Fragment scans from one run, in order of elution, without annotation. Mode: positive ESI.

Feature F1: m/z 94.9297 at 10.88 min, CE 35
above 40% of base peak: m/z 51.323, 57.469, 66.973, 75.127, 77.809, 83.993

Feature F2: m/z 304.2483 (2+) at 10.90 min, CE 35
above 40% of base peak: m/z 69.070, 111.117
10-40%: m/z 112.896, 199.170
below 10%: m/z 52.917, 102.464, 126.707, 135.691, 158.662, 177.325, 323.701, 334.802, 338.546, 338.569

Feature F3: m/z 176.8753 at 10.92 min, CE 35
above 40% of base peak: m/z 176.876
10-40%: m/z 56.061, 56.911, 130.003

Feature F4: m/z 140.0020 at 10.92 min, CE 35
above 40% of base peak: m/z 55.092, 69.034, 127.772
10-40%: m/z 64.023

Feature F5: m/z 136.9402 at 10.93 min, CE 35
above 40% of base peak: m/z 81.070, 95.086
10-40%: m/z 52.995, 58.087, 70.061, 91.017, 100.060, 121.915

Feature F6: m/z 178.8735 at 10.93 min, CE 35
above 40% of base peak: m/z 53.002, 68.961, 88.022, 149.978, 149.999, 178.874

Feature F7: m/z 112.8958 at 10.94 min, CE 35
above 40% of base peak: m/z 54.877, 61.445, 66.346, 77.344, 82.484, 92.381, 102.499, 103.338, 112.896

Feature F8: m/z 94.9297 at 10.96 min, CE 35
above 40% of base peak: m/z 53.042, 53.255, 53.947, 59.436, 63.207, 82.611

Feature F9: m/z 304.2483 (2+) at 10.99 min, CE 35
above 40% of base peak: m/z 69.070, 111.117
10-40%: m/z 112.896, 173.535, 199.170
below 10%: m/z 89.948, 93.569, 103.872, 114.893, 170.249, 220.508, 282.048, 478.153, 598.786

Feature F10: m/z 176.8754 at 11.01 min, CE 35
above 40% of base peak: m/z 176.876
10-40%: m/z 70.092, 88.095, 101.060, 135.910, 171.798

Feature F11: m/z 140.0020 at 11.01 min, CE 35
above 40% of base peak: m/z 69.034, 133.053

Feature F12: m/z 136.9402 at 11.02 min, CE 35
above 40% of base peak: m/z 81.070, 95.086
10-40%: m/z 51.065, 70.064, 90.024, 92.081, 92.886

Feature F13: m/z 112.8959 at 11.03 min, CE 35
above 40% of base peak: m/z 50.740, 61.239, 74.327, 83.030, 94.584, 112.896

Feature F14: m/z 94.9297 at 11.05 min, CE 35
above 40% of base peak: m/z 51.560, 55.817, 58.211, 60.279, 61.476, 63.698, 74.258, 90.260, 94.930

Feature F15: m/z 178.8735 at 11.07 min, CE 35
above 40% of base peak: m/z 58.837, 62.662, 103.399, 144.375, 150.747, 166.768, 168.930, 178.874

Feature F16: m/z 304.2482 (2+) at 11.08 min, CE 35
above 40% of base peak: m/z 69.070, 111.117
10-40%: m/z 112.896, 114.893, 199.170
below 10%: m/z 52.632, 52.836, 56.107, 81.351, 91.551, 161.819, 223.459, 253.525, 412.980

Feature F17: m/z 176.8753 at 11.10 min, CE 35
above 40% of base peak: m/z 173.533, 173.548, 176.876
10-40%: m/z 52.582, 52.790, 52.921, 65.823, 119.122, 129.630, 173.514, 173.523, 173.557, 173.567, 173.577

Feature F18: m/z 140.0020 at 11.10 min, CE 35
above 40% of base peak: m/z 62.066, 69.034, 133.830
10-40%: m/z 59.962, 68.042, 79.102

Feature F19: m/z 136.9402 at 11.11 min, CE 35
above 40% of base peak: m/z 81.070
10-40%: m/z 55.000, 94.040, 95.086, 111.892, 119.036, 121.931, 131.842

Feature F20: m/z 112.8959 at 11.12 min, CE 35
above 40% of base peak: m/z 53.869, 54.453, 62.012, 62.158, 86.496, 90.403, 106.820, 108.338, 111.250, 112.896

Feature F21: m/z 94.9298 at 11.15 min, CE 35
above 40% of base peak: m/z 50.760, 51.636, 58.937, 64.850, 72.658, 86.820, 87.582, 91.264, 94.930

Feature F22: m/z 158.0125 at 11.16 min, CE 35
above 40% of base peak: m/z 58.066
10-40%: m/z 107.980, 140.144

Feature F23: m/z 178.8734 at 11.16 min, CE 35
above 40% of base peak: m/z 64.995, 77.983, 80.108, 88.022, 177.218

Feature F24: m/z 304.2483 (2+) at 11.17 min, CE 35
above 40% of base peak: m/z 69.070, 111.117
10-40%: m/z 112.896, 199.170
below 10%: m/z 50.812, 114.894, 123.005, 129.724, 151.464, 160.216, 163.627, 192.120, 423.913, 478.970

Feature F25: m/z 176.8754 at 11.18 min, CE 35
above 40% of base peak: m/z 173.551, 176.876
10-40%: m/z 51.223, 56.080, 60.768, 62.762, 64.353, 69.618, 81.216, 118.256, 173.527, 173.530, 173.561, 175.326

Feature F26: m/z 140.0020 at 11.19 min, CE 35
above 40% of base peak: m/z 51.274, 52.890, 56.582, 57.435, 58.795, 60.362, 65.340, 69.034, 71.581, 87.059, 97.092

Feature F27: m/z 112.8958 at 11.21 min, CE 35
above 40% of base peak: m/z 57.919, 81.331, 84.600, 112.896

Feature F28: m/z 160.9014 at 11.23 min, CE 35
above 40% of base peak: m/z 64.945, 160.902
10-40%: m/z 52.046, 154.123

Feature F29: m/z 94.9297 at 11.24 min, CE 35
above 40% of base peak: m/z 54.311, 83.104, 84.722, 90.264, 94.930

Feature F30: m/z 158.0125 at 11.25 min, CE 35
above 40% of base peak: m/z 58.065
10-40%: m/z 134.974, 140.144

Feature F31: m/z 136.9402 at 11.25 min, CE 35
above 40% of base peak: m/z 81.070, 95.086
10-40%: m/z 52.920, 52.987, 60.966, 67.055, 70.965, 110.873

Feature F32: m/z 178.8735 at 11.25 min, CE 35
above 40% of base peak: m/z 55.067, 88.022, 151.934, 178.874

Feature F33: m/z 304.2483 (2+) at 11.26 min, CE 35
above 40% of base peak: m/z 69.070, 111.117
10-40%: m/z 112.896, 114.893, 149.983, 199.170
below 10%: m/z 55.055, 77.683, 114.682, 127.443, 132.325, 149.969, 444.549, 497.318

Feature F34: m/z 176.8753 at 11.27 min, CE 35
above 40% of base peak: m/z 173.550, 176.876
10-40%: m/z 51.082, 68.242, 71.095, 74.854, 84.658, 97.285, 108.243, 116.593, 160.509, 173.528, 173.531, 173.561

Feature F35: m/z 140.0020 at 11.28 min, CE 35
above 40% of base peak: m/z 69.034
10-40%: m/z 54.791, 70.500, 77.245, 79.486, 81.731, 83.261, 85.301, 123.642, 136.950

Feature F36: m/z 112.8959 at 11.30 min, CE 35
above 40% of base peak: m/z 52.341, 54.410, 70.471, 90.316, 91.437, 109.155, 109.200, 112.896

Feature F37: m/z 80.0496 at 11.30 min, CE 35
above 40% of base peak: m/z 80.050
below 10%: m/z 53.039

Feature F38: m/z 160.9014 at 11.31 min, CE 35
above 40% of base peak: m/z 66.492, 78.515, 82.677, 160.902
10-40%: m/z 62.419, 65.378

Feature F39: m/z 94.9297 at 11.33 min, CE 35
above 40% of base peak: m/z 56.781, 57.675, 66.186, 89.858, 92.961

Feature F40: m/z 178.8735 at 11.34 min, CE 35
above 40% of base peak: m/z 52.936, 88.022, 93.921, 110.025, 177.131, 178.874

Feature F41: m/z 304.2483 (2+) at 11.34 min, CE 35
above 40% of base peak: m/z 69.070, 111.117
10-40%: m/z 112.896, 199.170
below 10%: m/z 54.124, 55.899, 57.437, 65.304, 65.464, 72.257, 94.930, 153.526, 183.311, 329.970

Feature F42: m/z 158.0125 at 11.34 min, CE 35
above 40% of base peak: m/z 58.065
10-40%: m/z 99.012

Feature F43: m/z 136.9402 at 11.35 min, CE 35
above 40% of base peak: m/z 67.054, 81.070, 100.022

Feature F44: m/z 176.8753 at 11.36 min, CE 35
above 40% of base peak: m/z 176.876
10-40%: m/z 51.936, 107.144, 111.080, 116.859, 137.847, 170.096, 171.839

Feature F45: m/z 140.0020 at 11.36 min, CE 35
above 40% of base peak: m/z 57.969, 68.980, 69.034

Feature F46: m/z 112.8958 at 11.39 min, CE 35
above 40% of base peak: m/z 90.477, 109.744, 112.896
10-40%: m/z 82.705, 99.322

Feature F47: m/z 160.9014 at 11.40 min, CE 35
above 40% of base peak: m/z 52.063, 97.269, 103.569, 142.597, 143.750, 151.911, 160.902
10-40%: m/z 76.597, 77.435, 87.245

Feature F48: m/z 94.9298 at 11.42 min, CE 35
above 40% of base peak: m/z 87.080

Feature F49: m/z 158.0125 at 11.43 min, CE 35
above 40% of base peak: m/z 58.065
10-40%: m/z 53.064, 104.062

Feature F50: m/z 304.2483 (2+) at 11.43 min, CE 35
above 40% of base peak: m/z 69.070, 111.117
10-40%: m/z 112.896, 173.536, 199.170
below 10%: m/z 80.806, 94.635, 101.880, 114.894, 120.739, 157.931, 175.443, 492.161, 547.013

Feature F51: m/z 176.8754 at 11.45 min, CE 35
above 40% of base peak: m/z 173.534, 173.549, 176.876
10-40%: m/z 53.581, 55.248, 63.416, 75.598, 92.803, 104.466, 127.463, 140.383, 165.473, 173.525, 173.559

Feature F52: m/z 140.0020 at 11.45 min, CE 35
above 40% of base peak: m/z 69.034
10-40%: m/z 85.032, 113.038

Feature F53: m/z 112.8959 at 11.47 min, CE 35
above 40% of base peak: m/z 50.499, 65.404, 68.607, 70.676, 74.820, 78.133, 84.187, 86.575, 100.854, 103.251, 112.896

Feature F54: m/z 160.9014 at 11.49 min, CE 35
above 40% of base peak: m/z 62.699, 65.347, 116.713, 117.082, 127.353, 143.365, 160.902

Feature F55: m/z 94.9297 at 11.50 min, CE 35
above 40% of base peak: m/z 52.486, 54.458, 57.617, 77.325, 87.358, 92.064

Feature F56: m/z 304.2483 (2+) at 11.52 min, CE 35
above 40% of base peak: m/z 69.070, 111.117
10-40%: m/z 112.896, 199.170
below 10%: m/z 55.709, 56.506, 78.509, 86.328, 114.893, 127.913, 130.034, 242.224, 321.334, 375.850

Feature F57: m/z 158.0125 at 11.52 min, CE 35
above 40% of base peak: m/z 58.065
10-40%: m/z 53.943, 70.002, 154.039

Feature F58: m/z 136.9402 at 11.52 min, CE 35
above 40% of base peak: m/z 81.070
10-40%: m/z 95.086

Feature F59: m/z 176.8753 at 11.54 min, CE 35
above 40% of base peak: m/z 176.876
10-40%: m/z 99.933, 124.930, 135.975

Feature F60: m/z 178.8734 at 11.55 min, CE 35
above 40% of base peak: m/z 52.633, 61.089, 70.296, 88.022, 94.414, 113.353, 173.547, 178.874

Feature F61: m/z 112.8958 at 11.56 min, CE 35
above 40% of base peak: m/z 57.510, 59.846, 62.179, 69.062, 78.281, 112.896

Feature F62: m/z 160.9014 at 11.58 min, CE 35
above 40% of base peak: m/z 51.409, 55.314, 75.005, 75.573, 80.212, 81.459, 117.670, 158.784, 160.902

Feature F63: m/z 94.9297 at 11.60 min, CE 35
above 40% of base peak: m/z 50.869, 51.599, 51.750, 57.907, 91.657, 92.194

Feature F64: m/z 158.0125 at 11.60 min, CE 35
above 40% of base peak: m/z 50.054, 58.065, 80.891, 150.130

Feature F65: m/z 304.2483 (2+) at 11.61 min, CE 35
above 40% of base peak: m/z 69.070, 111.117
10-40%: m/z 112.896, 114.893, 199.170
below 10%: m/z 57.750, 144.959, 195.947, 215.169, 220.214, 226.407, 408.074, 416.656, 557.740

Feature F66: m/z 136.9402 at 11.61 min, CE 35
above 40% of base peak: m/z 81.070, 95.086
10-40%: m/z 74.915, 122.000

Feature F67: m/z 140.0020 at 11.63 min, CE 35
above 40% of base peak: m/z 69.034, 71.423, 71.583, 91.983, 93.563

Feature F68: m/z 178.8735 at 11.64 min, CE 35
above 40% of base peak: m/z 62.522, 84.539, 88.022, 91.616, 93.003, 95.603, 96.327, 140.273, 142.439, 173.546

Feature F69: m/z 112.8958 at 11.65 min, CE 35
above 40% of base peak: m/z 50.437, 57.404, 58.570, 62.203, 87.535, 95.069, 101.841, 112.896

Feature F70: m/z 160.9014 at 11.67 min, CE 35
above 40% of base peak: m/z 160.902
10-40%: m/z 52.732, 52.950, 53.503, 54.198, 59.166, 60.773, 66.602, 72.081, 78.798, 111.377

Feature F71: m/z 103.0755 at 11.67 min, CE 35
above 40% of base peak: m/z 75.389

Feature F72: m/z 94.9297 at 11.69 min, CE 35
above 40% of base peak: m/z 54.737, 56.138, 62.708, 67.252, 73.146, 73.400, 80.776, 81.755, 82.721, 86.982, 87.245, 88.285, 88.551, 91.708

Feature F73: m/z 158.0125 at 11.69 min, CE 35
above 40% of base peak: m/z 56.027, 58.065, 72.885, 124.117

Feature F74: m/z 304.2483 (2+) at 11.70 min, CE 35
above 40% of base peak: m/z 69.070, 111.117
10-40%: m/z 112.896, 199.170
below 10%: m/z 65.827, 76.610, 86.815, 107.724, 114.893, 125.131, 174.055, 281.134, 449.849, 490.850

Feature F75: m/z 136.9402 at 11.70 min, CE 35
above 40% of base peak: m/z 81.070, 95.086

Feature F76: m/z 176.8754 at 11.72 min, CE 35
above 40% of base peak: m/z 176.876
10-40%: m/z 50.950, 123.161, 124.965

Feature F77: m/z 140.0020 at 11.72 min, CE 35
above 40% of base peak: m/z 69.034
10-40%: m/z 52.927, 93.998, 105.956

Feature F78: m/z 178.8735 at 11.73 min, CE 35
above 40% of base peak: m/z 52.933, 60.915, 71.071, 88.022, 97.960, 100.137, 113.932, 156.917, 160.137, 178.874

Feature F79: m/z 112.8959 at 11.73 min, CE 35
above 40% of base peak: m/z 50.490, 52.144, 53.838, 54.570, 59.309, 70.321, 81.297, 112.896

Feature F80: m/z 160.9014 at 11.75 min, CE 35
above 40% of base peak: m/z 73.881, 88.975, 100.121, 160.902

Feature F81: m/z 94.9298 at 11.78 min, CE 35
above 40% of base peak: m/z 51.910, 53.928, 82.039, 94.930

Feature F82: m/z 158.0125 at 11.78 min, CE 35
above 40% of base peak: m/z 55.082, 58.065, 59.928, 60.031, 87.893, 98.976, 99.025, 99.036, 130.997

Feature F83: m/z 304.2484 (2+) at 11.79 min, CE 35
above 40% of base peak: m/z 69.070, 111.117
10-40%: m/z 112.896, 199.170
below 10%: m/z 51.455, 55.964, 56.807, 66.833, 94.930, 114.894, 115.566, 135.071, 181.592, 369.885

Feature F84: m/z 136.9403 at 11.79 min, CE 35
above 40% of base peak: m/z 81.070, 95.086
10-40%: m/z 76.028, 79.054, 119.035

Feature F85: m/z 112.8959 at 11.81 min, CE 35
above 40% of base peak: m/z 52.558, 52.701, 54.698, 55.105, 56.358, 65.925, 96.533, 98.720, 103.582, 112.896

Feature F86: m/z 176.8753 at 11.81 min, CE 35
above 40% of base peak: m/z 176.876
10-40%: m/z 59.018, 113.055, 126.119, 149.037, 155.929
below 10%: m/z 56.029

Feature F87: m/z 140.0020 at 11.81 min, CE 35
above 40% of base peak: m/z 69.034
10-40%: m/z 52.979, 89.928, 120.991

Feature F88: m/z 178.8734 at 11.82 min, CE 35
above 40% of base peak: m/z 71.693, 88.022, 178.874
10-40%: m/z 60.106, 72.216, 76.845, 109.589

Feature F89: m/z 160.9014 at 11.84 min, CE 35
above 40% of base peak: m/z 51.137, 52.955, 70.522, 110.270, 117.212, 157.627, 160.902

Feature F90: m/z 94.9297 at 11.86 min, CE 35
above 40% of base peak: m/z 51.881, 78.422, 90.332

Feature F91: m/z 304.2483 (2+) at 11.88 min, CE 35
above 40% of base peak: m/z 69.070, 111.117
10-40%: m/z 112.896, 199.170
below 10%: m/z 54.287, 55.076, 59.933, 65.277, 68.427, 77.599, 95.211, 119.457, 189.362, 289.373

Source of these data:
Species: Vibrio cholerae
MS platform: Thermo Fusion Orbitrap
This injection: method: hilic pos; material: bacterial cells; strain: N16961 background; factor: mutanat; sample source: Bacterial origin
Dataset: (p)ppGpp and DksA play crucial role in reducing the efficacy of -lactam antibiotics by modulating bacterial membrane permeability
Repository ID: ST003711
